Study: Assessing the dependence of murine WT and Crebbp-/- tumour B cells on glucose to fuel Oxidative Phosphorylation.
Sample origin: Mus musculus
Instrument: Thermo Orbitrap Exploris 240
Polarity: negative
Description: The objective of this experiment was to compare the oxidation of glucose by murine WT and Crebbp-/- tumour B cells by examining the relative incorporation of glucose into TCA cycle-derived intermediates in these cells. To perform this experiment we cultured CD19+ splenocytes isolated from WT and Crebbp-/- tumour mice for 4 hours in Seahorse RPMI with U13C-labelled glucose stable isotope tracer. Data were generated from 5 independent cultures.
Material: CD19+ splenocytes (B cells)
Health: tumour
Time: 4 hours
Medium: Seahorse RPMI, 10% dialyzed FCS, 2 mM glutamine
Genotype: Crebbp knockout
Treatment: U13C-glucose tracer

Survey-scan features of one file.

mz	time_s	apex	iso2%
896.078	446	9.8e4	-
329.124	446	9.6e4	-
811.588	446	4.8e4	-
749.081	447	6.9e5	26
874.095	447	4.7e5	28
125.007	447	1.8e5	-
411.984	447	8.7e4	-
648.044	447	6.4e4	-
304.980	447	6.0e4	-
792.118	447	5.7e4	-
855.624	447	5.3e4	-
854.625	447	5.2e4	-
886.085	447	5.1e4	-
504.160	447	5.1e4	-
135.045	447	3.8e4	-
885.087	447	3.6e4	-
125.011	448	4.6e5	-
316.034	448	4.3e5	6
414.065	448	1.1e5	-
587.119	448	9.6e4	-
506.218	448	6.7e4	-
250.021	448	6.0e4	-
369.094	448	5.5e4	-
378.142	448	4.3e4	-
647.051	448	4.2e4	-
125.004	449	9.8e4	-
793.046	449	5.1e4	-
341.979	449	4.3e4	-
379.145	449	4.0e5	-
300.039	449	2.5e5	-
298.024	449	9.2e4	-
171.006	449	5.7e4	-
285.002	449	5.1e4	-
286.010	449	4.8e4	-
141.092	449	4.2e4	-
240.143	449	4.0e4	-
159.030	449	3.7e4	-
235.170	449	3.6e4	-
164.000	450	1.1e5	-
309.088	450	9.7e4	-
312.087	450	7.9e4	-
191.035	450	7.7e4	-
318.096	450	7.5e4	-
396.006	450	6.6e4	-
381.110	450	4.8e4	-
755.136	450	4.2e4	-
195.997	450	3.9e4	-
609.102	450	3.7e4	-
91.050	451	5.3e5	-
157.123	451	4.2e5	-
174.017	451	3.2e5	-
337.091	451	1.6e5	-
505.106	451	7.8e4	-
630.121	451	7.2e4	-
527.088	451	4.9e4	-
716.194	451	4.6e4	-
311.094	451	3.9e4	-
652.103	451	3.8e4	-
88.040	452	6.3e5	4
418.001	452	1.3e5	-
208.017	452	1.2e5	-
591.179	452	8.3e4	-
629.089	452	6.9e4	-
197.975	452	5.0e4	-
241.072	452	4.4e4	-
565.229	452	3.7e4	-
693.180	453	6.1e4	-
310.997	453	6.0e4	-
239.112	453	4.1e4	-
130.062	454	1.6e5	-
277.059	454	1.6e5	-
371.160	454	1.4e5	-
165.058	454	9.2e4	-
316.146	454	7.7e4	-
488.147	454	6.4e4	-
364.092	454	5.6e4	-
145.030	454	3.9e4	-
303.122	454	3.7e4	-
341.150	455	1.7e5	-
396.164	455	1.5e5	-
319.106	455	5.7e4	-
543.161	455	5.6e4	-
424.055	455	4.1e4	-
147.030	456	4.7e5	-
313.051	456	3.2e5	-
355.182	456	1.5e5	-
546.183	456	1.2e5	-
250.064	456	5.8e4	-
340.146	456	4.1e4	-
272.883	458	3.2e5	-
195.906	458	2.6e5	-
246.057	458	2.2e5	-
106.041	458	2.2e5	-
165.058	458	1.0e5	-
208.935	458	9.5e4	-
167.054	458	5.8e4	-
210.932	458	5.2e4	-
208.985	458	4.0e4	-
353.043	459	5.3e4	-
201.071	459	4.9e4	-
206.047	460	3.3e5	-
377.142	460	2.7e5	-
250.037	460	9.3e4	-
294.096	460	6.8e4	-
421.168	460	5.7e4	-
168.043	460	5.5e4	-
568.165	460	4.2e4	-
305.994	460	3.6e4	-
156.943	460	3.6e4	-
145.062	461	5.8e5	-
154.947	461	2.0e5	-
355.098	461	1.3e5	-
174.955	461	7.4e4	-
272.019	461	6.6e4	-
122.968	461	4.9e4	-
240.022	461	4.4e4	-
166.050	461	4.3e4	-
232.925	462	1.9e5	-
108.013	462	1.1e5	-
173.958	462	1.1e5	-
165.058	462	9.8e4	-
343.063	462	6.7e4	-
312.011	462	5.5e4	-
290.029	462	5.3e4	-
266.038	462	4.6e4	-
632.256	462	4.5e4	-
248.044	462	4.4e4	-
235.954	462	4.1e4	-
281.978	463	1.3e5	-
198.954	463	8.0e4	-
319.100	463	7.9e4	-
276.932	463	6.7e4	-
297.056	463	6.4e4	-
444.199	463	4.0e4	-
331.145	463	4.0e5	-
336.898	463	5.3e4	-
273.008	463	4.7e4	-
356.087	464	1.1e5	-
276.064	464	9.8e4	-
589.220	464	5.9e4	-
241.012	464	4.4e4	-
545.193	464	4.2e4	-
365.150	464	3.8e4	-
154.062	465	3.7e5	-
334.105	465	3.7e5	-
207.036	465	1.4e5	-
322.113	465	5.4e4	-
487.151	465	3.8e4	-
357.077	465	3.6e4	-
351.060	466	5.6e4	-
229.044	466	5.1e4	-
502.156	466	4.4e4	-
224.028	466	4.4e4	-
201.019	467	1.4e5	-
320.026	467	9.6e4	-
308.057	467	9.1e4	-
686.235	467	8.1e4	-
669.134	467	7.4e4	-
664.118	467	7.3e4	-
423.001	467	5.9e4	-
497.128	467	5.1e4	-
778.325	467	4.5e4	-
670.257	467	4.0e4	-
301.023	467	3.8e4	-
524.201	468	6.7e5	-
481.164	468	5.2e5	-
567.238	468	3.4e5	-
692.252	468	2.0e5	-
459.169	468	1.8e5	-
735.289	468	1.6e5	-
329.078	468	1.5e5	-
345.023	468	1.3e5	-
265.021	468	1.2e5	-
358.145	468	9.8e4	-
649.216	468	9.7e4	-
643.198	468	9.6e4	-
476.108	468	6.7e4	-
497.139	468	5.9e4	-
538.101	468	5.5e4	-
860.303	468	4.7e4	-
230.039	468	4.0e4	-
706.152	468	3.8e4	-
127.051	469	5.3e5	-
292.059	469	4.3e5	-
239.140	469	2.9e5	-
182.987	469	2.3e5	-
272.883	469	1.9e5	-
503.146	469	1.9e5	-
460.110	469	1.3e5	-
397.004	469	1.1e5	-
200.997	469	7.4e4	-
203.021	469	7.4e4	-
183.018	469	6.1e4	-
714.234	469	5.7e4	-
319.078	469	5.2e4	-
100.934	469	5.0e4	-
126.020	469	4.1e4	-
475.147	470	2.7e5	-
329.087	470	1.6e5	-
146.059	470	1.6e5	-
109.041	470	1.1e5	-
627.221	470	4.9e4	-
540.176	470	4.8e4	-
125.036	470	4.4e4	-
327.013	470	4.3e4	-
137.036	470	3.6e4	-
357.153	471	3.0e5	-
145.066	471	1.4e5	-
568.241	471	6.1e4	-
243.039	471	5.7e4	-
145.067	471	5.6e4	-
314.110	471	4.4e4	-
433.072	471	4.3e4	-
342.998	471	3.7e4	-
113.036	472	5.9e5	-
467.148	472	2.5e5	-
461.131	472	1.1e5	-
678.237	472	9.7e4	-
629.183	472	6.1e4	-
635.200	472	4.8e4	-
483.123	472	4.0e4	-
143.046	472	4.0e4	-
672.219	472	3.9e4	-
682.158	472	3.7e4	-
277.115	473	2.7e5	-
514.107	473	1.8e5	-
519.123	473	8.6e4	-
445.154	473	7.2e4	-
315.071	473	7.1e4	-
725.195	473	4.7e4	-
510.185	474	2.8e5	-
195.051	474	1.5e5	-
315.062	474	7.4e4	-
664.221	474	6.3e4	-
721.273	474	5.9e4	-
492.125	474	4.3e4	-
342.134	475	7.4e5	4
114.020	475	2.9e5	-
95.025	475	1.2e5	-
453.133	475	1.2e5	-
263.100	475	1.1e5	-
321.079	475	9.3e4	-
447.116	475	6.7e4	-
132.043	475	6.1e4	-
331.008	475	4.2e4	-
768.232	475	3.6e4	-
285.082	475	4.9e5	-
557.144	475	2.0e5	-
350.069	475	1.3e5	-
500.091	475	1.1e5	-
553.222	475	1.1e5	-
314.097	475	1.0e5	-
496.169	475	1.0e5	-
251.005	475	4.9e4	-
220.179	475	4.7e4	-
305.011	476	5.7e5	-
153.028	476	1.7e5	-
148.053	476	1.4e5	-
562.160	476	1.0e5	-
193.021	476	8.1e4	-
187.004	476	7.7e4	-
307.064	476	5.8e4	-
306.011	476	5.5e4	-
424.033	476	5.3e4	-
505.108	476	5.3e4	-
347.053	476	4.3e4	-
320.090	477	1.9e5	-
300.081	477	1.3e5	-
349.066	477	8.8e4	-
382.989	477	6.5e4	-
533.151	477	4.4e4	-
307.008	477	4.1e4	-
165.058	478	1.1e5	-
368.038	478	9.4e4	-
226.996	479	4.2e4	-
673.139	479	4.0e4	-
172.958	480	4.4e5	-
545.071	480	5.9e4	-
373.054	480	4.9e4	-
173.958	480	4.7e4	-
667.119	481	3.1e5	15
540.054	481	6.4e4	-
235.954	481	5.2e4	-
122.968	481	3.7e4	-
662.102	482	3.5e5	21
206.047	482	1.7e5	-
324.094	482	1.4e5	-
377.142	482	1.1e5	-
321.130	482	9.6e4	-
221.077	482	7.6e4	-
250.037	482	5.5e4	-
208.935	482	5.3e4	-
750.234	482	4.4e4	-
355.098	482	4.1e4	-
658.156	482	4.1e4	-
406.902	482	3.9e4	-
116.929	483	7.0e5	-
165.019	483	6.2e5	-
272.883	483	3.7e5	-
195.906	483	2.9e5	-
232.925	483	1.3e5	-
350.040	483	1.2e5	-
672.136	483	1.0e5	-
306.064	483	8.5e4	-
273.883	483	8.2e4	-
653.140	483	6.8e4	-
258.921	483	4.8e4	-
666.115	483	4.2e4	-
354.061	483	4.1e4	-
431.091	483	4.0e4	-
539.146	484	2.4e5	-
613.160	484	2.4e5	-
272.089	484	1.2e5	-
824.248	484	5.5e4	-
657.125	484	5.5e4	-
344.032	484	5.4e4	-
488.027	484	4.7e4	-
333.124	484	4.4e4	-
311.093	485	3.9e5	-
304.061	485	1.8e5	-
305.045	485	1.6e5	-
635.143	485	1.6e5	-
307.074	485	1.5e5	-
344.023	485	6.5e4	-
76.520	485	5.3e4	-
846.231	485	5.0e4	-
288.066	485	4.8e4	-
446.091	485	4.6e4	-
310.090	485	4.6e4	-
349.120	485	4.0e4	-
193.014	485	4.0e4	-
517.164	486	3.3e5	10
379.115	486	1.7e5	-
152.535	486	9.5e4	-
189.040	486	5.2e4	-
728.252	486	4.9e4	-
590.204	486	4.9e4	-
272.883	487	2.9e5	-
321.087	487	2.4e5	-
202.003	487	1.4e5	-
99.045	487	1.3e5	-
406.002	487	1.1e5	-
475.099	487	5.3e4	-
170.035	487	4.9e4	-
519.076	487	3.7e4	-
357.071	487	3.6e4	-
116.929	488	5.4e5	-
320.011	488	3.2e5	-
201.981	488	1.3e5	-
208.020	488	8.9e4	-
121.041	488	7.1e4	-
708.182	488	5.1e4	-
149.056	489	5.3e5	-
475.111	489	2.2e5	-
497.093	489	1.7e5	-
231.062	489	1.4e5	-
540.150	489	4.7e4	-
453.136	489	4.4e4	-
166.058	489	3.7e4	-
497.081	489	3.6e4	-
168.028	489	7.1e5	-
74.025	489	5.7e5	-
568.222	489	1.5e5	-
491.076	489	7.8e4	-
766.108	489	7.6e4	-
382.550	489	6.3e4	-
104.035	490	4.8e5	-
146.042	490	2.1e5	-
548.151	490	1.3e5	-
188.056	490	9.0e4	-
317.057	490	5.4e4	-
147.045	490	4.5e4	-
133.077	490	4.3e4	-
390.981	490	4.2e4	-
86.043	490	3.9e4	-
139.007	491	3.1e5	-
397.988	491	1.3e5	-
136.991	491	9.2e4	-
105.039	491	9.2e4	-
266.940	491	7.2e4	-
528.175	491	7.0e4	-
166.023	491	6.5e4	-
515.091	491	5.5e4	-
146.040	491	5.3e4	-
476.115	491	5.2e4	-
298.046	491	5.0e4	-
265.148	491	4.9e4	-
461.160	491	4.9e4	-
244.023	491	4.7e4	-
241.144	491	3.9e4	-
542.133	491	3.7e4	-
170.046	491	3.6e4	-
149.056	492	7.2e5	-
245.971	492	6.5e5	-
183.971	492	4.9e5	-
272.883	492	2.4e5	-
116.929	492	2.0e5	-
280.020	492	1.8e5	-
175.025	492	1.6e5	-
201.981	492	1.6e5	-
